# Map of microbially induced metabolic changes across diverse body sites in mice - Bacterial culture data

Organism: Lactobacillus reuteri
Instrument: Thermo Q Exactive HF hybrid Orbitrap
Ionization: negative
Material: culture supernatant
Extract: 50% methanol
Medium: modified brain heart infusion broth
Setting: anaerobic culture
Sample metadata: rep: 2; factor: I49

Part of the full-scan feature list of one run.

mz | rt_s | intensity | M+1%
222.043 | 332 | 2.2e4 | -
190.914 | 332 | 1.2e4 | -
243.170 | 333 | 1.1e5 | 12
86.993 | 333 | 1.1e5 | -
139.984 | 333 | 7.8e4 | -
287.123 | 333 | 4.5e4 | -
311.048 | 333 | 1.9e4 | -
267.071 | 333 | 1.8e4 | -
279.088 | 333 | 1.5e4 | -
271.129 | 333 | 1.3e4 | -
270.145 | 333 | 1.8e4 | -
260.022 | 333 | 1.5e4 | -
287.087 | 333 | 1.4e4 | -
250.059 | 333 | 1.4e4 | -
566.280 | 333 | 1.4e4 | -
88.988 | 334 | 2.0e4 | -
388.171 | 334 | 1.7e4 | -
232.959 | 334 | 1.6e4 | -
385.150 | 334 | 1.5e4 | -
438.171 | 334 | 4.3e4 | 23
383.129 | 334 | 4.3e4 | -
196.072 | 334 | 3.7e4 | -
503.212 | 334 | 3.6e4 | 20
278.944 | 334 | 3.6e4 | -
130.050 | 334 | 2.3e4 | -
243.134 | 334 | 2.3e4 | -
526.232 | 334 | 2.3e4 | 31
425.249 | 334 | 2.1e4 | -
188.933 | 334 | 2.0e4 | -
366.090 | 334 | 1.8e4 | -
480.218 | 334 | 1.7e4 | -
320.954 | 334 | 1.2e4 | -
386.155 | 334 | 1.1e4 | -
302.098 | 335 | 9.9e4 | 10
240.054 | 335 | 7.9e4 | -
132.030 | 335 | 6.6e4 | -
524.316 | 335 | 6.2e4 | 31
295.063 | 335 | 4.1e4 | -
325.006 | 335 | 3.6e4 | -
482.111 | 335 | 2.8e4 | -
284.037 | 335 | 2.6e4 | -
342.935 | 335 | 2.3e4 | -
322.072 | 335 | 2.1e4 | -
314.108 | 335 | 2.0e4 | -
384.946 | 335 | 1.7e4 | -
327.001 | 335 | 1.7e4 | -
242.027 | 335 | 1.6e4 | -
160.941 | 335 | 1.5e4 | -
279.987 | 335 | 1.5e4 | -
138.019 | 335 | 1.4e4 | -
324.080 | 335 | 1.4e4 | -
209.065 | 335 | 1.2e4 | -
344.936 | 335 | 1.1e4 | -
170.969 | 336 | 7.9e4 | -
264.993 | 336 | 7.9e4 | -
323.005 | 336 | 5.2e4 | -
227.936 | 336 | 5.1e4 | -
101.024 | 336 | 4.2e4 | -
328.123 | 336 | 3.4e4 | -
441.233 | 336 | 3.2e4 | -
371.011 | 336 | 2.4e4 | -
321.998 | 336 | 2.2e4 | -
194.996 | 336 | 2.1e4 | -
230.959 | 336 | 2.0e4 | -
329.001 | 336 | 1.9e4 | -
322.977 | 336 | 1.5e4 | -
59.971 | 336 | 1.3e4 | -
282.995 | 336 | 6.9e4 | 8
318.959 | 336 | 4.2e4 | -
155.999 | 336 | 3.8e4 | -
316.959 | 336 | 3.6e4 | -
146.959 | 336 | 2.2e4 | -
337.074 | 336 | 2.2e4 | -
110.035 | 336 | 1.5e4 | -
59.013 | 336 | 1.5e4 | -
288.119 | 336 | 1.3e4 | -
87.003 | 337 | 2.9e4 | -
88.013 | 337 | 2.3e4 | -
238.032 | 337 | 1.7e4 | -
234.938 | 338 | 8.5e4 | -
183.077 | 338 | 3.3e4 | -
392.142 | 338 | 3.2e4 | -
552.239 | 338 | 1.7e4 | -
199.010 | 338 | 1.6e4 | -
272.094 | 338 | 1.6e4 | -
574.220 | 338 | 1.6e4 | -
275.993 | 338 | 1.4e4 | -
157.000 | 338 | 1.2e4 | -
301.139 | 338 | 1.1e4 | -
276.948 | 338 | 9.6e4 | -
307.003 | 338 | 6.1e4 | -
259.092 | 338 | 4.7e4 | -
182.873 | 338 | 4.0e4 | -
268.091 | 338 | 3.2e4 | -
313.008 | 338 | 2.8e4 | -
373.113 | 338 | 2.5e4 | -
219.051 | 338 | 2.4e4 | -
82.946 | 338 | 1.7e4 | -
156.877 | 338 | 1.6e4 | -
609.286 | 338 | 1.5e4 | -
329.134 | 338 | 1.4e4 | -
453.197 | 338 | 1.4e4 | -
188.933 | 338 | 1.3e4 | -
311.037 | 338 | 1.2e4 | -
369.011 | 338 | 1.1e4 | -
342.165 | 339 | 1.1e5 | 17
181.116 | 339 | 8.8e4 | -
181.025 | 339 | 7.5e4 | -
146.964 | 339 | 4.0e4 | -
112.040 | 339 | 2.6e4 | -
227.139 | 339 | 1.9e4 | -
130.929 | 339 | 1.9e4 | -
179.879 | 339 | 1.9e4 | -
87.015 | 339 | 1.8e4 | -
466.202 | 339 | 1.8e4 | -
84.943 | 339 | 1.7e4 | -
207.067 | 339 | 1.3e4 | -
232.934 | 339 | 1.2e4 | -
315.093 | 339 | 1.6e4 | -
233.941 | 339 | 1.2e4 | -
86.993 | 340 | 1.1e5 | -
87.024 | 340 | 1.1e5 | -
181.026 | 340 | 7.6e4 | -
372.095 | 340 | 7.2e4 | 14
181.117 | 340 | 6.7e4 | -
263.139 | 340 | 5.1e4 | 17
188.055 | 340 | 4.8e4 | -
207.912 | 340 | 2.5e4 | -
368.192 | 340 | 1.9e4 | -
159.867 | 340 | 1.8e4 | -
445.217 | 340 | 1.6e4 | -
374.990 | 340 | 1.4e4 | -
215.016 | 340 | 1.3e4 | -
254.964 | 340 | 1.3e4 | -
280.967 | 340 | 1.1e4 | -
425.202 | 341 | 6.7e4 | 14
355.134 | 341 | 4.8e4 | -
291.097 | 341 | 4.3e4 | 19
227.049 | 341 | 3.3e4 | -
263.102 | 341 | 2.7e4 | -
241.043 | 341 | 2.3e4 | -
269.005 | 341 | 2.2e4 | -
414.198 | 341 | 2.0e4 | -
390.124 | 341 | 1.8e4 | -
404.169 | 341 | 1.8e4 | -
456.208 | 341 | 1.8e4 | -
87.015 | 341 | 1.7e4 | -
370.134 | 341 | 1.7e4 | -
375.139 | 341 | 1.5e4 | -
160.024 | 341 | 1.5e4 | -
453.208 | 341 | 1.3e4 | -
273.144 | 341 | 1.3e4 | -
376.150 | 341 | 3.9e4 | -
155.045 | 342 | 3.7e4 | -
283.053 | 342 | 3.1e4 | -
216.050 | 342 | 2.2e4 | -
440.101 | 343 | 4.2e4 | -
182.873 | 343 | 3.6e4 | -
236.934 | 343 | 3.3e4 | -
425.239 | 343 | 3.3e4 | 27
209.911 | 343 | 1.1e4 | -
86.993 | 343 | 1.0e5 | -
332.124 | 343 | 7.6e4 | 21
257.113 | 343 | 2.3e4 | -
328.150 | 344 | 9.3e4 | 13
194.006 | 344 | 1.9e4 | -
159.866 | 344 | 1.8e4 | -
332.980 | 344 | 1.4e4 | -
466.228 | 344 | 1.4e4 | -
374.210 | 344 | 1.2e4 | -
127.001 | 345 | 6.5e4 | -
171.986 | 345 | 2.8e4 | -
162.067 | 345 | 2.4e4 | -
204.050 | 345 | 2.0e4 | -
87.002 | 345 | 1.9e4 | -
86.993 | 346 | 9.4e4 | -
112.051 | 346 | 2.5e4 | -
328.223 | 346 | 8.9e4 | 18
320.074 | 346 | 5.4e4 | 10
510.301 | 346 | 2.1e4 | -
209.066 | 346 | 1.4e4 | -
87.023 | 347 | 7.8e4 | -
297.142 | 347 | 7.0e4 | -
339.152 | 347 | 5.7e4 | 16
427.218 | 347 | 3.7e4 | 22
314.171 | 347 | 2.6e4 | -
308.097 | 347 | 2.3e4 | -
362.134 | 347 | 1.9e4 | -
317.170 | 347 | 1.4e4 | -
287.113 | 347 | 1.2e4 | -
254.012 | 347 | 1.2e4 | -
256.058 | 347 | 1.1e4 | -
355.161 | 347 | 1.1e4 | -
87.015 | 348 | 1.3e4 | -
152.057 | 348 | 1.3e4 | -
159.040 | 348 | 1.2e4 | -
302.925 | 348 | 1.2e4 | -
311.139 | 348 | 1.1e4 | -
249.134 | 348 | 7.7e4 | 15
305.097 | 348 | 1.8e4 | -
273.108 | 348 | 1.2e4 | -
337.150 | 348 | 1.2e4 | -
438.111 | 349 | 4.5e4 | 15
369.176 | 349 | 3.8e4 | 17
261.108 | 349 | 3.0e4 | -
401.095 | 349 | 2.6e4 | -
473.175 | 349 | 2.5e4 | -
468.244 | 349 | 1.9e4 | -
378.163 | 349 | 1.2e4 | -
426.234 | 349 | 1.1e4 | -
425.239 | 350 | 5.7e4 | 27
359.084 | 350 | 3.5e4 | -
158.045 | 350 | 1.4e4 | -
217.082 | 350 | 4.8e4 | -
376.150 | 350 | 2.8e4 | -
87.014 | 350 | 1.5e4 | -
233.941 | 350 | 1.3e4 | -
238.057 | 351 | 2.5e4 | -
404.144 | 351 | 1.8e4 | -
392.142 | 351 | 1.5e4 | -
89.040 | 351 | 1.3e4 | -
480.158 | 351 | 1.2e4 | -
218.028 | 352 | 6.6e4 | -
374.207 | 352 | 4.1e4 | -
133.015 | 352 | 4.0e4 | -
189.051 | 352 | 3.8e4 | -
260.039 | 352 | 2.6e4 | -
396.137 | 352 | 2.4e4 | -
316.096 | 352 | 2.2e4 | -
376.222 | 352 | 2.1e4 | -
196.047 | 352 | 2.0e4 | -
151.038 | 352 | 1.9e4 | -
286.016 | 352 | 1.1e4 | -
187.071 | 352 | 4.6e4 | -
438.147 | 352 | 3.0e4 | -
364.126 | 352 | 1.8e4 | -
350.132 | 352 | 1.8e4 | -
295.971 | 352 | 1.3e4 | -
261.126 | 352 | 1.2e4 | -
264.919 | 352 | 1.1e4 | -
257.113 | 353 | 9.3e4 | 12
87.024 | 353 | 4.7e4 | -
86.993 | 353 | 4.2e4 | -
329.109 | 353 | 1.7e4 | -
360.122 | 353 | 1.4e4 | -
403.160 | 354 | 1.9e4 | -
181.026 | 354 | 1.6e4 | -
92.929 | 354 | 1.2e4 | -
90.933 | 355 | 3.7e4 | -
192.928 | 355 | 9.9e4 | -
356.145 | 355 | 6.9e4 | -
235.887 | 355 | 1.4e4 | -
212.880 | 355 | 1.3e4 | -
94.995 | 356 | 1.7e4 | -
399.187 | 356 | 1.1e4 | -
89.009 | 356 | 1.1e4 | -
186.933 | 357 | 2.7e4 | -
98.972 | 357 | 2.5e4 | -
634.268 | 357 | 1.9e4 | -
471.259 | 357 | 8.3e4 | 29
300.925 | 357 | 4.4e4 | -
222.909 | 357 | 3.0e4 | -
215.066 | 357 | 2.8e4 | -
439.218 | 357 | 2.4e4 | -
145.941 | 357 | 1.9e4 | -
178.920 | 357 | 1.6e4 | -
227.959 | 357 | 1.2e4 | -
138.859 | 357 | 1.2e4 | -
192.928 | 358 | 9.9e4 | -
295.140 | 358 | 8.4e4 | 16
337.150 | 358 | 5.8e4 | 14
166.054 | 358 | 5.1e4 | -
228.797 | 358 | 2.9e4 | -
482.260 | 358 | 1.7e4 | -
342.129 | 358 | 1.6e4 | -
285.111 | 358 | 1.5e4 | -
334.151 | 358 | 1.3e4 | -
230.942 | 358 | 1.3e4 | -
144.959 | 359 | 4.1e4 | -
516.181 | 359 | 4.1e4 | 27
430.027 | 359 | 2.9e4 | -
189.931 | 359 | 2.7e4 | -
243.097 | 359 | 1.7e4 | -
550.359 | 359 | 1.3e4 | -
129.019 | 359 | 7.1e4 | -
225.061 | 359 | 3.5e4 | -
463.179 | 359 | 2.8e4 | 24
85.029 | 359 | 2.1e4 | -
185.949 | 359 | 1.9e4 | -
362.134 | 359 | 1.6e4 | -
228.062 | 360 | 4.6e4 | -
173.008 | 360 | 3.5e4 | -
314.134 | 360 | 2.7e4 | -
327.129 | 361 | 8.4e4 | 10
336.857 | 361 | 3.0e4 | -
465.158 | 361 | 2.5e4 | -
186.113 | 361 | 1.6e4 | -
338.857 | 361 | 1.4e4 | -
331.107 | 362 | 8.0e4 | 12
180.899 | 362 | 5.1e4 | -
332.099 | 362 | 4.7e4 | -
229.118 | 362 | 4.3e4 | 11
277.154 | 362 | 3.6e4 | 15
147.040 | 362 | 1.1e4 | -
136.909 | 362 | 2.7e4 | -
86.993 | 362 | 2.6e4 | -
136.861 | 362 | 2.4e4 | -
104.035 | 362 | 2.2e4 | -
404.144 | 362 | 1.5e4 | -
360.122 | 362 | 1.3e4 | -
259.056 | 362 | 1.2e4 | -
136.862 | 363 | 8.1e4 | -
340.222 | 364 | 9.6e4 | 15
314.207 | 364 | 6.8e4 | -
409.217 | 364 | 5.7e4 | 15
235.925 | 364 | 5.2e4 | -
355.161 | 364 | 5.2e4 | 20
553.121 | 364 | 3.5e4 | -
360.195 | 364 | 3.0e4 | -
327.063 | 364 | 2.1e4 | -
454.194 | 364 | 1.9e4 | -
559.140 | 364 | 1.8e4 | -
240.910 | 364 | 1.6e4 | -
123.911 | 364 | 1.5e4 | -
387.285 | 364 | 1.2e4 | -
491.153 | 364 | 6.6e4 | 25
543.166 | 364 | 2.4e4 | 19
256.081 | 364 | 2.3e4 | -
311.100 | 364 | 2.1e4 | -
337.137 | 364 | 1.3e4 | -
468.244 | 365 | 1.4e4 | -
115.020 | 365 | 1.2e4 | -
259.129 | 365 | 1.2e4 | -
369.176 | 367 | 3.9e4 | 17
378.126 | 367 | 2.6e4 | -
392.217 | 367 | 1.1e4 | -
144.943 | 367 | 5.9e4 | -
84.990 | 367 | 5.8e4 | -
388.117 | 367 | 2.9e4 | -
172.985 | 367 | 1.6e4 | -
182.896 | 367 | 1.6e4 | -
362.134 | 367 | 1.5e4 | -
302.149 | 367 | 1.3e4 | -
299.097 | 367 | 1.2e4 | -
368.912 | 367 | 1.2e4 | -
229.045 | 368 | 4.6e4 | -
147.938 | 368 | 2.1e4 | -
253.082 | 368 | 1.3e4 | -
201.037 | 368 | 1.2e4 | -
414.064 | 369 | 2.6e4 | -
242.077 | 369 | 2.4e4 | -
306.093 | 369 | 2.2e4 | -
274.888 | 369 | 1.8e4 | -
571.272 | 369 | 1.5e4 | -
358.179 | 369 | 1.5e4 | -
166.050 | 369 | 1.3e4 | -
188.932 | 370 | 9.1e4 | -
459.153 | 370 | 6.4e4 | 19
112.963 | 370 | 4.4e4 | -
283.126 | 370 | 2.4e4 | -
98.906 | 370 | 1.6e4 | -
306.156 | 371 | 9.4e4 | 16
295.126 | 371 | 7.3e4 | 16
150.055 | 371 | 3.8e4 | -
191.928 | 371 | 3.1e4 | -
306.943 | 371 | 3.0e4 | -
352.161 | 371 | 2.2e4 | -
481.135 | 371 | 1.8e4 | -
394.171 | 371 | 1.7e4 | -
363.113 | 371 | 1.6e4 | -
113.007 | 372 | 6.7e4 | -
273.071 | 372 | 1.9e4 | -
261.126 | 372 | 1.2e4 | -
321.030 | 372 | 1.2e4 | -
253.043 | 372 | 4.8e4 | 9
350.132 | 372 | 1.3e4 | -
396.137 | 373 | 2.4e4 | -
395.892 | 373 | 1.4e4 | -
104.953 | 374 | 7.3e4 | -
283.119 | 374 | 3.8e4 | -
260.915 | 374 | 2.4e4 | -
293.149 | 374 | 2.0e4 | -
112.975 | 374 | 1.7e4 | -
113.008 | 375 | 5.7e4 | -
123.911 | 375 | 3.6e4 | -
374.930 | 375 | 3.0e4 | -
634.322 | 375 | 2.1e4 | 34
112.977 | 375 | 1.7e4 | -
376.946 | 375 | 1.5e4 | -
194.891 | 375 | 1.4e4 | -
436.899 | 375 | 1.3e4 | -
243.061 | 375 | 1.2e4 | -
222.982 | 376 | 7.6e4 | -
510.905 | 376 | 2.2e4 | -
112.993 | 376 | 2.2e4 | -
196.022 | 376 | 1.8e4 | -
263.139 | 376 | 1.7e4 | -
249.032 | 376 | 1.2e4 | -
121.913 | 377 | 1.1e5 | -
152.977 | 377 | 1.6e4 | -
